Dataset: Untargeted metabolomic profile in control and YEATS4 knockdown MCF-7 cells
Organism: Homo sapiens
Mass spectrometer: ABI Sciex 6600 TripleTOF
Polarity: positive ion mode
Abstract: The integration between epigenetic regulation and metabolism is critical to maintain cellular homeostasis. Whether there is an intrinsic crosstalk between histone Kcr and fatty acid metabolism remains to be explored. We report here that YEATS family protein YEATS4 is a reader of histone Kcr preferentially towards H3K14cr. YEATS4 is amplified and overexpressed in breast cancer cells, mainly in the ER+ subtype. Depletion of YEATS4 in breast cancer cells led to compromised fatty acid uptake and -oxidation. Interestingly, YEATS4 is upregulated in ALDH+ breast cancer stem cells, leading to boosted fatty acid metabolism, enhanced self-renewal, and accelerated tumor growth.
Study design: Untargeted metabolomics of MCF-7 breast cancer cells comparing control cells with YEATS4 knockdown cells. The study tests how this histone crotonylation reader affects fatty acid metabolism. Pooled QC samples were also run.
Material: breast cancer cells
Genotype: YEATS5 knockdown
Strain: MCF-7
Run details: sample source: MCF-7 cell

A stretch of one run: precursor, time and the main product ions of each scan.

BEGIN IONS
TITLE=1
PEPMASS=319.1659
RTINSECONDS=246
56.966 34
84.964 17
86.100 69
98.977 34
120.084 17
132.112 17
140.043 34
142.054 17
146.926 17
153.030 34
165.037 17
170.056 97
171.031 17
188.051 34
189.116 17
196.946 17
202.039 17
204.001 17
212.105 17
213.931 17
214.966 51
217.993 17
218.949 17
221.035 17
230.952 17
232.004 34
236.076 17
237.031 17
238.004 17
240.151 17
243.060 17
254.016 17
255.137 17
261.139 100
286.037 34
301.147 34
END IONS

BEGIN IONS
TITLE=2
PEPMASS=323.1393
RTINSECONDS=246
54.987 4
72.082 4
86.101 4
98.979 51
119.028 4
144.968 4
171.038 4
175.999 4
176.985 4
178.028 4
180.954 4
188.045 4
190.012 4
191.027 11
204.042 7
208.024 4
209.028 4
210.051 7
210.753 4
213.040 4
222.144 4
223.058 3
228.917 3
229.193 3
230.139 3
232.117 3
233.230 3
237.014 4
240.994 100
254.195 4
259.008 11
277.905 4
282.025 4
301.142 4
306.209 4
319.125 4
END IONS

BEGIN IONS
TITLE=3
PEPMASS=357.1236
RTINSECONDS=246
44.019 17
74.076 17
80.974 17
98.962 17
136.067 17
137.047 17
140.921 17
152.072 17
154.944 17
160.961 17
168.969 17
171.021 17
198.012 17
199.006 17
202.979 17
210.015 34
211.962 17
212.982 17
214.960 51
224.004 17
226.007 34
238.017 17
240.990 17
244.030 17
246.069 17
252.846 17
254.009 34
256.038 17
256.981 17
257.987 17
266.056 17
268.975 17
328.057 34
337.132 34
339.125 34
357.124 100
END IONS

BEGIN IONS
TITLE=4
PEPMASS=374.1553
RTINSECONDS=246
56.965 14
59.021 7
89.103 7
130.070 7
132.093 7
156.007 7
170.054 7
171.012 14
182.073 7
182.977 7
184.012 14
184.951 7
186.027 7
195.033 14
197.050 7
200.005 7
200.950 7
213.079 7
217.962 7
225.040 14
226.123 14
229.040 7
243.052 100
244.847 7
248.020 14
254.002 7
256.972 7
261.066 14
270.975 7
273.005 7
284.059 7
287.058 14
301.027 7
301.132 7
303.130 7
354.116 14
END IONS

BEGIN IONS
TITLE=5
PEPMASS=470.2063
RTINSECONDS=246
64.086 3
65.025 3
86.100 3
183.159 3
192.067 3
209.992 3
211.153 6
228.033 3
243.067 3
256.029 3
256.967 3
296.959 6
306.096 3
306.866 3
309.103 3
309.758 3
311.224 3
311.722 3
311.993 3
321.860 3
326.018 3
327.044 3
328.052 24
339.117 3
354.121 3
357.111 9
357.225 3
363.039 3
364.932 3
368.973 3
369.105 3
389.691 3
410.053 6
429.147 6
452.120 3
470.212 100
END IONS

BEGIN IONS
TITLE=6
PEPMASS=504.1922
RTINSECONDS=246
53.006 3
71.088 3
86.099 3
132.106 7
148.981 3
153.143 3
220.989 3
243.960 3
279.165 3
309.281 3
319.128 3
328.026 3
341.003 3
357.068 3
362.033 7
365.066 3
369.748 3
371.149 3
371.304 3
373.060 3
389.081 3
391.069 3
403.113 3
413.118 3
413.661 3
420.232 3
430.128 7
442.070 3
444.049 3
445.122 7
458.267 3
463.168 3
470.218 10
470.690 3
486.037 3
504.196 100
END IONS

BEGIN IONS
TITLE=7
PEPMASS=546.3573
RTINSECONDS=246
69.071 3
84.083 5
86.097 37
129.104 99
146.065 4
197.165 3
242.202 28
243.185 5
259.157 5
260.204 47
270.191 3
287.153 9
373.288 24
415.263 5
433.262 5
486.050 4
504.196 5
505.200 3
510.317 4
528.341 5
529.324 4
546.356 100
END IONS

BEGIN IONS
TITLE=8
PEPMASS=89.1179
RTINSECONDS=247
40.016 10
42.033 9
43.032 100
44.055 10
45.054 10
45.925 10
49.010 9
51.028 9
53.041 9
55.040 9
56.051 9
56.988 9
58.034 10
59.914 9
61.078 9
62.890 9
63.075 9
66.060 9
66.980 9
67.980 9
71.882 9
72.047 21
81.956 9
END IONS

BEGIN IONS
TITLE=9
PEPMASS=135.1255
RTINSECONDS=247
40.030 4
41.036 7
42.035 4
42.925 4
43.053 16
44.050 76
45.057 32
46.074 100
47.070 4
53.014 4
89.115 50
END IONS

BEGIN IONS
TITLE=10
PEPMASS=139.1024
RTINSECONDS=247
54.036 18
56.966 21
69.044 6
81.046 100
89.121 4
122.074 8
END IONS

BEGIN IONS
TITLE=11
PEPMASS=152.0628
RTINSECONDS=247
43.030 3
55.031 5
56.967 3
65.016 3
80.025 3
81.053 3
82.040 8
93.015 3
107.075 8
109.049 5
110.037 39
135.033 100
END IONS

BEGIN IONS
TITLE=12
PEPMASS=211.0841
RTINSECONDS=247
54.976 3
56.966 100
58.066 8
67.054 3
68.029 3
70.065 3
71.957 3
72.960 3
80.050 6
81.003 6
82.002 3
82.983 6
83.981 3
86.100 3
96.998 3
98.100 6
98.980 3
100.998 11
105.039 3
105.998 3
107.067 3
108.017 14
110.958 3
112.119 3
112.921 3
122.032 11
124.051 6
128.994 3
136.044 3
139.004 3
140.048 6
142.061 3
149.073 6
152.048 3
158.121 24
170.058 6
END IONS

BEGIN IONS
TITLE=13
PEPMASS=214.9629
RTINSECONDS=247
40.016 7
54.986 15
56.967 22
70.064 7
72.085 22
75.060 7
80.095 15
83.001 7
84.000 7
86.096 15
98.979 100
100.997 7
108.012 7
110.052 7
112.008 15
112.925 22
116.074 7
123.059 15
124.048 7
125.047 7
127.046 7
130.934 7
135.885 6
136.157 6
138.020 6
139.923 6
141.059 7
142.960 7
154.940 46
155.073 7
155.902 7
166.057 7
169.097 15
170.908 7
172.955 15
211.093 7
END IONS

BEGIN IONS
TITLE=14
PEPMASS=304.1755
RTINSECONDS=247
54.985 11
56.969 4
58.066 7
69.078 4
71.019 4
81.999 4
85.022 4
93.870 4
98.977 100
99.992 4
112.928 4
113.067 4
125.038 4
127.071 4
147.880 4
153.027 7
155.036 4
159.000 4
170.058 7
173.082 7
174.155 4
176.009 7
176.942 4
178.024 7
187.050 3
188.061 3
197.828 3
198.054 7
198.852 3
200.227 3
201.777 3
218.959 4
230.051 4
244.056 4
269.108 4
286.037 4
END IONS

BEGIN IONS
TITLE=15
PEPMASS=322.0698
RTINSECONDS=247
41.000 12
56.965 23
65.022 12
76.930 12
81.924 12
86.097 23
89.983 12
92.128 12
98.980 12
125.063 12
147.013 12
155.082 12
161.981 12
170.052 12
174.045 12
176.033 12
179.949 12
187.075 12
190.016 100
194.914 12
198.038 12
200.160 12
204.046 35
207.034 12
214.013 12
219.005 12
220.027 12
222.035 12
236.035 12
239.974 12
241.044 12
251.155 12
261.118 12
261.977 12
264.069 12
322.074 35
END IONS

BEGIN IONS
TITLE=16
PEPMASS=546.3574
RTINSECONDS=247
84.080 10
86.097 37
129.106 81
147.115 3
197.165 2
242.193 32
243.176 5
256.967 4
259.162 2
260.206 44
287.160 6
373.302 16
415.254 7
433.267 6
510.330 3
528.351 5
529.320 2
546.356 100
END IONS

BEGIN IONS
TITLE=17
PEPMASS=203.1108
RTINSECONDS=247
44.056 25
67.991 25
70.067 25
78.043 25
83.003 50
91.054 50
92.061 25
95.872 25
100.976 25
101.954 25
102.957 25
119.074 50
120.079 100
123.993 25
124.990 25
130.067 50
130.949 25
132.053 100
143.031 21
143.916 21
145.067 21
145.882 21
146.075 21
146.963 21
147.926 21
151.819 21
151.930 21
153.190 21
155.080 21
157.050 75
157.986 21
158.862 21
160.108 21
163.041 21
179.027 21
183.886 21
END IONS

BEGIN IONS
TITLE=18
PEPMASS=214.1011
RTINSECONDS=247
56.970 25
69.070 50
83.001 100
86.097 100
97.055 25
101.011 75
111.004 50
112.029 25
112.928 25
119.074 25
123.011 25
124.093 25
126.973 25
134.169 21
134.887 21
135.069 25
136.945 21
139.058 21
139.940 21
140.979 21
142.953 25
149.903 21
150.172 21
154.032 21
154.943 21
155.068 21
168.092 75
169.030 21
176.100 21
177.065 21
179.061 25
185.039 21
185.916 25
186.115 25
189.138 25
196.095 25
END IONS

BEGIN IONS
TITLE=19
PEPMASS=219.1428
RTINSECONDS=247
42.035 4
43.055 3
44.052 3
49.073 3
49.972 3
55.055 23
57.061 8
60.046 15
71.949 4
72.081 100
74.064 8
82.996 4
84.045 4
86.097 32
87.871 4
98.976 58
101.012 4
102.059 4
111.004 4
116.987 4
118.069 4
120.072 4
122.944 4
128.048 4
129.034 4
131.073 8
132.108 11
145.087 4
146.060 15
147.069 8
154.942 8
156.876 3
158.922 4
161.087 4
173.086 4
178.112 4
END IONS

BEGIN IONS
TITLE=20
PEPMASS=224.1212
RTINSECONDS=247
42.033 100
43.019 100
49.979 43
51.004 43
53.028 43
55.018 100
56.050 100
56.964 50
59.051 50
60.046 100
69.035 50
72.045 100
73.026 50
78.980 50
81.035 50
82.065 50
86.099 100
90.063 100
98.980 100
100.981 100
105.882 50
111.011 50
117.996 50
120.089 100
131.053 50
136.067 100
140.056 50
144.156 50
146.081 50
150.032 50
166.070 50
166.918 43
181.012 50
182.115 100
190.813 50
207.155 50
END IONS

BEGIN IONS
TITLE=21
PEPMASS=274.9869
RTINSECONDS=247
54.986 4
56.967 4
71.951 4
84.000 4
84.969 4
86.105 4
89.090 4
98.976 100
102.974 8
116.995 4
127.014 4
150.058 4
154.075 4
154.940 4
157.020 12
158.121 4
161.118 4
169.093 12
174.051 8
184.005 3
184.925 3
185.137 3
185.811 3
186.881 4
187.804 3
189.002 3
192.061 3
197.074 3
198.962 3
199.983 3
214.962 8
215.090 4
217.116 4
220.113 4
254.899 4
259.006 4
END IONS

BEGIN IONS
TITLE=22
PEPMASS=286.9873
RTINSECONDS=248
56.968 25
65.965 25
67.982 50
68.980 25
82.999 25
83.984 25
98.979 25
102.972 25
112.086 25
112.928 25
130.094 50
132.087 50
140.003 25
144.038 25
147.015 25
152.039 25
153.069 25
154.936 25
155.057 25
156.069 50
158.119 75
163.014 25
170.051 25
172.043 25
172.951 50
174.030 25
187.031 25
196.950 50
198.966 50
200.054 25
204.044 50
205.038 25
209.038 25
214.962 100
225.015 25
226.083 50
END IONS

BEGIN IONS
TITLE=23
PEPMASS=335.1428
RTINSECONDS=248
56.966 8
64.945 4
65.964 4
67.981 10
72.964 4
81.998 4
86.100 4
118.981 2
120.084 2
122.076 2
124.050 4
136.067 2
140.887 2
145.001 2
147.015 12
149.000 2
150.010 2
158.038 4
160.046 6
160.998 2
165.028 2
170.052 8
172.019 2
174.032 4
174.998 2
176.038 16
178.056 4
186.029 27
188.774 2
190.030 6
195.023 2
198.042 2
204.044 100
205.012 2
222.056 8
289.140 4
END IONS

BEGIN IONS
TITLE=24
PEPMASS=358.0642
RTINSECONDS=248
45.033 5
86.097 5
87.045 8
89.062 10
98.977 13
103.041 8
120.086 3
131.074 3
132.104 5
133.085 3
136.067 3
154.077 3
154.935 5
158.071 3
166.093 3
170.988 3
184.948 3
186.039 3
190.026 5
196.944 3
198.964 3
204.044 8
207.127 3
208.953 3
214.960 8
223.050 3
225.977 3
226.960 5
228.018 3
245.067 3
252.040 3
254.980 3
256.974 100
274.984 5
286.037 5
341.099 8
END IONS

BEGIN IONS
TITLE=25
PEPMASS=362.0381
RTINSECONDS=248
86.097 31
98.975 15
103.044 15
135.095 15
138.061 15
141.003 15
147.088 15
153.027 31
154.021 15
154.938 46
159.071 15
170.058 31
172.942 15
185.041 15
196.956 31
207.155 15
209.764 15
214.962 100
230.073 15
231.084 31
232.962 15
238.002 15
242.942 15
250.901 15
256.976 61
260.975 31
269.967 15
270.979 76
274.032 15
274.987 15
286.040 15
289.021 31
301.156 15
302.010 15
302.169 31
303.147 31
END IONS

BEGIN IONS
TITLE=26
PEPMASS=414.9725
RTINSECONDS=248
86.097 29
116.075 29
122.166 29
152.057 15
177.975 15
185.100 59
211.159 15
214.964 15
227.030 15
229.127 15
243.052 29
245.025 15
256.983 100
257.984 15
270.064 44
270.981 15
283.064 15
289.054 29
297.100 13
298.028 13
299.724 13
302.155 13
307.292 13
308.162 13
309.021 13
312.067 15
314.044 29
328.138 15
329.129 44
332.040 15
354.913 15
355.146 15
357.124 44
362.030 15
374.155 15
394.171 15
END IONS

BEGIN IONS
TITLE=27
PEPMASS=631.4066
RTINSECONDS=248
90.055 4
144.831 4
148.838 4
223.787 4
253.170 8
256.976 8
314.061 4
336.322 8
350.026 4
387.378 3
387.674 3
387.929 3
393.122 3
394.779 3
399.257 3
402.447 3
454.792 4
464.164 3
466.119 3
471.020 3
474.519 3
475.778 3
476.578 3
481.290 3
482.474 3
485.105 3
485.387 3
499.747 4
500.095 4
514.800 4
560.922 4
570.082 4
571.079 4
590.171 4
604.042 4
631.400 100
END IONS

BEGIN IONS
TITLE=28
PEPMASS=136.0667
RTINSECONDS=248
40.018 3
42.046 2
43.053 2
44.049 8
44.999 2
48.062 2
50.998 2
55.020 2
59.001 2
59.984 2
61.040 2
61.912 2
62.020 2
63.983 2
64.094 2
65.014 5
65.884 2
66.888 2
67.032 8
68.948 2
71.876 2
77.014 3
82.045 3
86.952 2
89.118 2
90.123 3
90.960 3
92.029 13
94.048 5
94.905 2
103.041 2
107.051 2
109.017 5
110.922 2
119.041 100
121.090 5
END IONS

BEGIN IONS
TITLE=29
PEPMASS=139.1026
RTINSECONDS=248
42.034 2
54.038 9
56.967 33
68.023 2
69.046 2
72.019 2
81.048 100
82.041 2
92.026 4
93.053 2
109.049 2
109.846 2
110.074 2
119.042 4
122.062 2
125.962 2
139.102 2
END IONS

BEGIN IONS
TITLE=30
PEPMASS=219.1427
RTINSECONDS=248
42.034 7
43.056 3
44.050 3
55.055 21
56.046 3
57.062 7
60.047 41
69.073 3
72.081 100
74.065 7
77.017 3
81.048 7
85.029 3
86.100 98
87.042 3
91.056 3
98.975 52
99.987 3
115.089 3
120.046 3
127.105 3
128.056 3
130.030 3
131.063 7
132.103 7
138.087 3
145.082 10
146.065 14
147.062 7
147.947 3
148.124 3
152.084 3
153.018 3
154.828 3
155.070 3
173.136 7
END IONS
